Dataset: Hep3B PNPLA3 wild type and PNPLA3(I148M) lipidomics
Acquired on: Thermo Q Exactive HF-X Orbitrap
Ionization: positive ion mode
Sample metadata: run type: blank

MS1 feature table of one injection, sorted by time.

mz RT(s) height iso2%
645.4973 1049 4.9e5 -
302.7898 1050 7.6e5 -
282.8311 1050 5.8e5 -
1111.2894 1050 5.7e5 -
562.5751 1050 4.8e5 -
1006.8590 1052 4.8e5 -
1551.2810 1053 5.0e5 -
832.2400 1053 4.0e5 -
585.4764 1053 4.0e5 -
640.5856 1053 2.7e5 -
965.9131 1053 2.6e5 -
590.6059 1053 1.7e5 -
512.3005 1054 3.2e5 -
907.2591 1054 2.1e5 -
621.6280 1054 2.1e5 -
564.5350 1054 1.8e5 -
995.9110 1055 7.1e5 21
1653.2059 1055 2.2e5 -
739.7020 1055 2.1e5 -
1026.9493 1055 1.9e5 -
615.5795 1055 1.8e5 -
283.2823 1055 1.8e5 -
820.5986 1056 2.4e5 -
371.3153 1056 2.0e5 -
261.1310 1056 1.9e5 -
287.0805 1056 1.7e5 -
991.8694 1056 1.7e5 -
371.1010 1056 1.6e5 -
1393.4150 1057 6.0e5 -
1552.2806 1057 3.5e5 -
1399.2663 1057 3.3e5 92
906.2586 1057 3.1e5 -
341.3048 1057 2.7e5 -
1281.1416 1057 2.6e5 -
607.5658 1057 2.6e5 -
1548.2825 1057 2.6e5 -
244.1906 1057 2.4e5 -
980.2777 1057 2.2e5 -
356.9090 1057 1.9e5 -
680.6385 1057 1.8e5 -
800.7236 1057 1.6e5 -
261.9611 1057 1.5e5 -
647.5587 1058 6.2e5 -
352.2454 1058 4.8e5 -
642.6023 1058 4.3e5 -
1398.2687 1058 2.2e5 -
214.2122 1058 2.0e5 -
649.6596 1058 2.0e5 -
777.5761 1058 1.5e5 -
279.1586 1058 1.5e5 -
261.0658 1058 1.4e5 -
705.6356 1059 1.8e5 -
761.5815 1059 1.7e5 -
605.6011 1060 3.3e5 -
228.1956 1060 3.0e5 -
659.5995 1060 2.7e5 -
285.1306 1060 2.6e5 -
981.8589 1060 2.0e5 -
563.5768 1060 1.9e5 -
718.6169 1060 1.6e5 -
671.6356 1060 1.6e5 -
311.2572 1060 1.5e5 -
298.2738 1060 1.5e5 -
745.6976 1061 2.7e5 -
476.3061 1061 2.2e5 -
721.5851 1061 2.0e5 -
328.2843 1061 1.6e5 -
581.5720 1061 1.5e5 -
288.2532 1061 1.4e5 -
531.5250 1062 2.0e5 -
295.2264 1062 1.9e5 -
812.6967 1062 1.7e5 -
209.1535 1062 1.6e5 -
272.1549 1062 1.6e5 -
1700.2984 1062 1.5e5 -
588.5522 1062 1.5e5 -
714.6574 1063 2.8e5 -
740.5769 1063 2.5e5 -
442.3372 1063 2.3e5 -
1489.3172 1063 1.9e5 -
469.3928 1063 1.5e5 -
348.2016 1063 1.4e5 -
206.1023 1063 1.4e5 -
665.4603 1063 2.4e5 -
731.6619 1063 1.8e5 -
539.5416 1063 1.7e5 -
716.6654 1063 1.6e5 -
331.2169 1063 1.6e5 -
1500.3892 1064 5.5e5 -
541.4501 1064 3.1e5 -
452.3216 1064 2.3e5 -
439.3819 1064 2.3e5 -
1780.5067 1064 1.8e5 -
1762.4049 1064 1.7e5 -
1892.2733 1064 1.6e5 -
708.5117 1065 5.2e5 -
256.2632 1065 3.1e5 -
736.5061 1065 2.8e5 -
1485.4480 1065 2.4e5 -
709.6887 1065 2.3e5 -
